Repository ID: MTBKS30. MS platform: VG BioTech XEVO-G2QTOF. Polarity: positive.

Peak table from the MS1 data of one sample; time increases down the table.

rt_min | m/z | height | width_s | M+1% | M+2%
5.84 | 423.286 | 1.1e3 | 3 | 26 | -
5.84 | 124.084 | 9.9e2 | 6 | - | -
5.84 | 1056.485 | 9.5e2 | 2 | - | -
5.84 | 974.550 | 7.9e2 | 1 | - | -
5.84 | 992.543 | 7.7e2 | 3 | - | -
5.84 | 1097.432 | 7.0e2 | 1 | - | -
5.84 | 1092.512 | 2.0e3 | 5 | 30 | -
5.84 | 1333.608 | 6.9e2 | 1 | - | -
5.84 | 919.501 | 7.7e2 | 2 | - | -
5.84 | 567.166 | 7.5e2 | 2 | - | -
5.84 | 1074.524 | 6.9e2 | 0 | - | -
5.84 | 302.183 | 6.4e2 | 2 | - | -
5.85 | 602.273 | 1.0e3 | 1 | - | -
5.85 | 707.356 | 9.4e2 | 1 | - | -
5.85 | 973.502 | 8.1e2 | 1 | - | -
5.85 | 1136.444 | 7.1e2 | 2 | 37 | -
5.85 | 1074.493 | 9.8e2 | 1 | - | -
5.85 | 1404.093 | 6.8e2 | 1 | - | -
5.85 | 532.327 | 1.6e3 | 3 | 29 | -
5.85 | 382.140 | 1.2e3 | 4 | - | -
5.85 | 623.192 | 9.9e2 | 1 | - | -
5.85 | 320.195 | 6.8e2 | 1 | - | -
5.85 | 1352.608 | 6.4e2 | 1 | - | -
5.85 | 991.547 | 1.2e3 | 1 | - | -
5.85 | 705.357 | 6.9e2 | 2 | - | -
5.85 | 1093.499 | 6.6e2 | 1 | - | -
5.85 | 383.141 | 6.3e2 | 1 | - | -
5.86 | 1055.516 | 1.2e3 | 1 | 49 | -
5.86 | 171.092 | 1.1e3 | 6 | - | -
5.86 | 551.216 | 1.1e3 | 2 | - | -
5.86 | 1017.472 | 1.3e3 | 1 | - | -
5.86 | 937.494 | 6.8e2 | 1 | - | -
5.86 | 453.252 | 6.4e2 | 1 | - | -
5.86 | 937.508 | 9.5e2 | 1 | - | -
5.86 | 1037.502 | 9.3e2 | 2 | - | -
5.87 | 467.234 | 7.4e2 | 1 | - | -
5.87 | 574.276 | 7.5e2 | 2 | - | -
5.87 | 450.228 | 6.5e2 | 1 | - | -
5.87 | 1018.476 | 7.6e2 | 2 | - | -
5.87 | 1017.486 | 6.5e2 | 0 | - | -
5.87 | 1056.497 | 9.4e2 | 4 | - | -
5.87 | 630.297 | 8.1e2 | 3 | - | -
5.87 | 570.231 | 1.9e3 | 3 | - | -
5.87 | 1017.457 | 1.2e3 | 1 | - | -
5.87 | 1154.461 | 8.1e2 | 1 | - | -
5.88 | 1169.981 | 7.2e2 | 1 | - | -
5.88 | 602.262 | 1.1e3 | 4 | - | -
5.88 | 435.251 | 1.1e3 | 1 | - | -
5.88 | 1153.483 | 1.0e3 | 1 | - | -
5.88 | 551.224 | 6.9e2 | 1 | - | -
5.88 | 1134.420 | 8.6e2 | 1 | - | -
5.88 | 504.296 | 8.4e2 | 3 | - | -
5.88 | 203.180 | 1.1e3 | 3 | - | -
5.89 | 471.272 | 2.3e3 | 3 | - | -
5.89 | 467.235 | 1.0e3 | 1 | - | -
5.89 | 643.383 | 6.5e2 | 1 | 46 | -
5.89 | 1153.462 | 1.3e3 | 1 | - | -
5.89 | 1087.501 | 9.3e2 | 1 | - | -
5.89 | 623.191 | 7.8e2 | 4 | - | -
5.89 | 551.217 | 6.8e2 | 1 | - | -
5.89 | 284.173 | 1.3e3 | 5 | - | -
5.89 | 431.221 | 1.3e3 | 3 | 28 | -
5.89 | 1173.485 | 8.5e2 | 2 | - | -
5.89 | 267.175 | 1.1e3 | 3 | - | -
5.89 | 1055.471 | 1.1e3 | 1 | - | -
5.90 | 1074.535 | 2.0e3 | 1 | 54 | -
5.90 | 435.252 | 1.9e3 | 2 | - | -
5.90 | 1087.483 | 9.1e2 | 1 | - | -
5.90 | 550.207 | 6.9e2 | 1 | - | -
5.90 | 1017.450 | 6.2e2 | 1 | - | -
5.90 | 407.295 | 6.7e2 | 3 | - | -
5.90 | 453.262 | 2.1e3 | 3 | - | -
5.90 | 467.243 | 1.0e3 | 2 | - | -
5.90 | 643.378 | 8.4e2 | 1 | - | -
5.91 | 1092.503 | 9.1e2 | 2 | - | -
5.91 | 1134.464 | 8.2e2 | 1 | - | -
5.91 | 441.306 | 6.5e2 | 1 | - | -
5.91 | 602.268 | 9.3e2 | 1 | - | -
5.91 | 171.093 | 6.2e2 | 1 | - | -
5.91 | 532.327 | 1.2e3 | 3 | - | -
5.91 | 1055.502 | 1.0e3 | 1 | - | -
5.92 | 1054.477 | 1.4e3 | 2 | - | -
5.92 | 1152.467 | 1.3e3 | 0 | 42 | -
5.92 | 570.221 | 8.3e2 | 2 | - | -
5.92 | 550.217 | 1.2e3 | 0 | - | -
5.92 | 441.298 | 8.5e2 | 1 | - | -
5.92 | 327.194 | 6.7e2 | 2 | - | -
5.92 | 532.320 | 6.6e2 | 1 | - | -
5.92 | 452.250 | 1.2e3 | 2 | - | -
5.92 | 532.340 | 6.6e2 | 1 | - | -
5.93 | 1035.488 | 8.8e2 | 1 | - | -
5.93 | 453.255 | 7.7e2 | 1 | - | -
5.93 | 485.255 | 7.3e2 | 1 | - | -
5.93 | 441.301 | 9.8e2 | 1 | - | -
5.93 | 733.373 | 8.2e2 | 3 | 34 | -
5.93 | 602.261 | 8.2e2 | 2 | - | -
5.93 | 1035.452 | 6.3e2 | 1 | - | -
5.94 | 201.163 | 6.5e2 | 2 | - | -
5.94 | 1035.478 | 7.8e2 | 1 | - | -
5.95 | 1169.434 | 1.7e3 | 1 | - | -
